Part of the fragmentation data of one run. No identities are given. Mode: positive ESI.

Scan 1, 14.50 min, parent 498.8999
|mz|Height|
|-----|-----|
|90.976|57|
|102.071|10|
|158.963|38|
|162.997|21|
|206.892|10|
|216.923|18|
|226.952|100|
|227.052|13|
|261.983|12|
|264.845|10|
|294.939|36|
|298.842|10|
|299.961|12|
|315.985|11|
|342.852|10|
|362.930|53|
|363.920|11|
|377.729|11|
|428.945|12|
|430.900|18|
|455.977|11|
|496.427|14|

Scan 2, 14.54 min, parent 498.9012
|mz|Height|
|-----|-----|
|80.948|15|
|90.975|23|
|158.965|26|
|165.929|9|
|177.012|7|
|202.879|7|
|216.913|10|
|218.922|9|
|226.924|16|
|226.952|100|
|227.951|11|
|279.992|9|
|292.959|12|
|296.858|9|
|303.091|9|
|319.790|8|
|338.806|7|
|362.929|19|
|363.937|9|
|390.878|10|
|430.921|20|
|450.865|9|

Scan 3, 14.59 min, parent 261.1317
|mz|Height|
|-----|-----|
|80.945|4|
|90.974|5|
|123.938|4|
|132.990|5|
|135.003|6|
|144.987|5|
|181.008|3|
|214.986|4|
|217.100|6|
|220.168|2|
|231.135|2|
|237.994|2|
|240.005|4|
|241.886|2|
|256.011|3|
|259.121|2|
|259.206|3|
|261.129|100|

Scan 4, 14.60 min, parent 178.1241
|mz|Height|
|-----|-----|
|119.046|12|
|119.083|6|
|135.090|5|
|137.089|5|
|138.098|5|
|162.104|5|
|178.122|100|

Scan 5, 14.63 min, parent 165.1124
|mz|Height|
|-----|-----|
|83.054|8|
|97.077|8|
|110.083|10|
|116.971|8|
|120.975|4|
|121.072|8|
|123.095|12|
|125.080|22|
|147.094|9|
|148.090|36|
|149.097|6|
|165.111|100|

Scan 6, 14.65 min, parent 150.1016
|mz|Height|
|-----|-----|
|80.945|9|
|82.945|8|
|108.907|11|
|110.085|12|
|116.967|11|
|121.074|14|
|123.089|5|
|133.074|24|
|137.099|12|
|150.104|100|

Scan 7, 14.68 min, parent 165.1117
|mz|Height|
|-----|-----|
|82.938|9|
|86.042|14|
|107.060|17|
|108.002|8|
|117.949|15|
|121.979|10|
|123.090|9|
|124.087|38|
|125.078|13|
|148.090|13|
|165.113|100|

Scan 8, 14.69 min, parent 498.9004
|mz|Height|
|-----|-----|
|90.977|10|
|158.963|34|
|184.886|4|
|226.951|100|
|227.956|9|
|294.935|4|
|362.932|20|
|430.928|7|

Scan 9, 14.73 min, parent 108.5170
|mz|Height|
|-----|-----|
|83.061|14|
|97.007|26|
|97.952|8|
|98.014|100|
|107.012|13|

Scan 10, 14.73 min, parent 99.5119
|mz|Height|
|-----|-----|
|79.001|5|
|88.004|47|
|88.026|5|
|89.006|10|
|92.947|4|
|97.009|100|
|98.008|16|

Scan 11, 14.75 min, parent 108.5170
|mz|Height|
|-----|-----|
|97.007|22|
|98.013|100|
|98.943|24|
|106.016|23|
|106.916|16|

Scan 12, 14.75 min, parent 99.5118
|mz|Height|
|-----|-----|
|74.936|3|
|88.005|45|
|89.001|5|
|89.952|4|
|92.950|5|
|93.005|5|
|94.942|3|
|97.009|100|
|97.041|3|

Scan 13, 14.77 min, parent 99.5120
|mz|Height|
|-----|-----|
|78.998|3|
|87.004|13|
|88.004|29|
|89.002|6|
|96.009|15|
|97.009|100|
|98.008|4|

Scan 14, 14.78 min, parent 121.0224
|mz|Height|
|-----|-----|
|78.931|28|
|88.006|30|
|88.954|21|
|89.001|29|
|93.959|16|
|97.012|40|
|101.946|9|
|102.057|23|
|103.939|20|
|106.938|26|
|107.012|35|
|110.910|13|
|110.959|23|
|111.022|28|
|111.039|25|
|114.978|100|
|115.963|20|
|118.018|21|
|118.964|16|

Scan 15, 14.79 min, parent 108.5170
|mz|Height|
|-----|-----|
|76.999|6|
|85.945|6|
|86.007|40|
|87.004|71|
|89.008|7|
|89.952|6|
|90.950|5|
|95.012|48|
|95.035|9|
|96.009|97|
|97.009|18|
|98.013|100|
|99.946|10|
|100.028|6|
|101.006|8|
|105.014|9|
|107.013|8|

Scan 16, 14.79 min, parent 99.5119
|mz|Height|
|-----|-----|
|77.998|3|
|78.999|6|
|87.003|44|
|88.004|37|
|89.002|6|
|90.947|4|
|96.009|41|
|97.009|100|
|98.007|12|

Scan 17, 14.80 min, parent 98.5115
|mz|Height|
|-----|-----|
|77.998|17|
|86.004|3|
|87.003|85|
|88.003|10|
|95.011|4|
|96.008|100|
|97.009|39|

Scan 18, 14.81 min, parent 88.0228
|mz|Height|
|-----|-----|
|81.998|18|
|86.006|100|

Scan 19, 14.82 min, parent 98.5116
|mz|Height|
|-----|-----|
|77.997|10|
|86.004|4|
|87.004|100|
|88.002|5|
|90.946|11|
|95.010|9|
|96.009|89|
|97.010|15|

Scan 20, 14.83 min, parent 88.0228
|mz|Height|
|-----|-----|
|78.000|39|
|86.008|100|

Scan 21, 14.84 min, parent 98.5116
|mz|Height|
|-----|-----|
|77.999|7|
|86.006|7|
|87.003|97|
|88.003|5|
|90.947|5|
|95.012|8|
|96.010|100|
|97.009|9|

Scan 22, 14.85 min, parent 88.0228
|mz|Height|
|-----|-----|
|77.999|26|
|86.006|100|
|86.495|7|

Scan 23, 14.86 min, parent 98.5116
|mz|Height|
|-----|-----|
|77.997|5|
|86.004|7|
|87.004|100|
|90.948|7|
|95.012|9|
|96.009|83|
|97.009|8|

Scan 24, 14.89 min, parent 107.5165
|mz|Height|
|-----|-----|
|77.005|27|
|86.006|24|
|87.004|90|
|88.951|19|
|93.019|100|
|95.010|28|
|97.950|57|
|105.025|30|

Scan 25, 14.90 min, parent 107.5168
|mz|Height|
|-----|-----|
|77.000|16|
|86.006|100|
|88.949|17|
|90.943|12|
|93.018|37|
|94.022|23|
|95.011|86|
|96.009|43|
|97.031|14|
|97.951|14|
|100.988|16|
|105.000|26|

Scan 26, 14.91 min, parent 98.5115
|mz|Height|
|-----|-----|
|77.998|6|
|86.006|6|
|87.004|100|
|90.947|7|
|95.012|9|
|96.009|97|

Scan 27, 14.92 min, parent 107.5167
|mz|Height|
|-----|-----|
|77.996|11|
|81.997|26|
|84.011|27|
|85.963|17|
|86.007|81|
|87.004|20|
|90.891|27|
|93.019|78|
|95.008|100|
|97.014|35|
|97.950|26|
|97.998|18|
|105.878|11|

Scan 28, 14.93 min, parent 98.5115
|mz|Height|
|-----|-----|
|77.999|8|
|86.006|7|
|87.003|100|
|90.947|4|
|95.011|9|
|96.009|100|

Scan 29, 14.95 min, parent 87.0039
|mz|Height|
|-----|-----|
|74.936|2|
|77.999|6|
|82.995|2|
|84.960|17|
|87.004|100|

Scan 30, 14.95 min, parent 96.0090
|mz|Height|
|-----|-----|
|76.999|8|
|83.041|5|
|86.006|38|
|87.004|100|
|88.003|4|
|88.942|3|
|90.946|18|
|93.020|6|
|94.035|4|
|96.009|39|

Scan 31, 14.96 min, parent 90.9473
|mz|Height|
|-----|-----|
|77.999|4|
|87.004|100|
|90.947|15|

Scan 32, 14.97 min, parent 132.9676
|mz|Height|
|-----|-----|
|74.936|9|
|86.095|4|
|90.904|16|
|90.948|100|
|92.899|5|
|92.948|6|
|97.010|14|
|97.028|5|
|98.017|11|
|100.018|7|
|100.943|20|
|108.911|6|
|108.957|15|
|112.951|5|
|113.964|79|
|114.966|11|
|115.961|7|
|115.979|4|
|118.009|4|
|118.910|4|
|122.019|9|
|132.971|6|

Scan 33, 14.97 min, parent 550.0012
|mz|Height|
|-----|-----|
|74.933|9|
|115.960|12|
|133.969|18|
|184.944|5|
|193.912|3|
|411.870|5|
|454.936|6|
|458.311|4|
|468.915|4|
|507.571|4|
|526.993|100|
|527.490|22|
|528.987|5|
|529.499|4|
|537.505|17|
|537.999|6|
|538.503|73|
|538.998|8|
|539.506|6|
|540.004|4|
|540.497|7|
|545.951|7|

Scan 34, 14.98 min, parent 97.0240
|mz|Height|
|-----|-----|
|77.998|6|
|86.007|8|
|87.004|100|
|90.947|8|
|95.012|5|

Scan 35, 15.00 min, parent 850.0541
|mz|Height|
|-----|-----|
|150.001|16|
|169.975|13|
|249.227|12|
|611.011|12|
|630.483|12|
|639.382|12|
|670.171|12|
|679.659|24|
|685.885|15|
|735.674|14|
|762.182|15|
|762.338|12|
|780.989|11|
|796.630|12|
|798.492|12|
|799.652|13|
|807.992|100|
|809.014|16|
|811.112|13|
|820.958|15|
|839.406|15|
|850.042|61|

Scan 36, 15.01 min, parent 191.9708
|mz|Height|
|-----|-----|
|90.948|25|
|107.047|21|
|107.081|38|
|116.963|38|
|120.955|31|
|121.965|97|
|134.970|31|
|135.046|38|
|141.957|24|
|144.958|62|
|145.969|38|
|149.947|47|
|162.971|43|
|163.088|27|
|164.986|100|
|167.952|83|
|167.976|24|
|168.948|22|
|169.835|28|
|173.059|27|
|174.965|23|
|181.937|26|

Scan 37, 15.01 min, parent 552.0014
|mz|Height|
|-----|-----|
|113.966|5|
|115.957|17|
|133.971|9|
|184.951|7|
|378.823|5|
|453.954|8|
|517.221|6|
|522.497|5|
|523.832|5|
|526.744|6|
|526.991|79|
|527.496|26|
|527.998|13|
|529.004|7|
|529.502|6|
|538.496|100|
|538.999|40|
|539.505|14|
|539.998|5|
|540.498|11|
|540.993|6|
|550.011|10|

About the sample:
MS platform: maXis
Run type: pooled QC
Data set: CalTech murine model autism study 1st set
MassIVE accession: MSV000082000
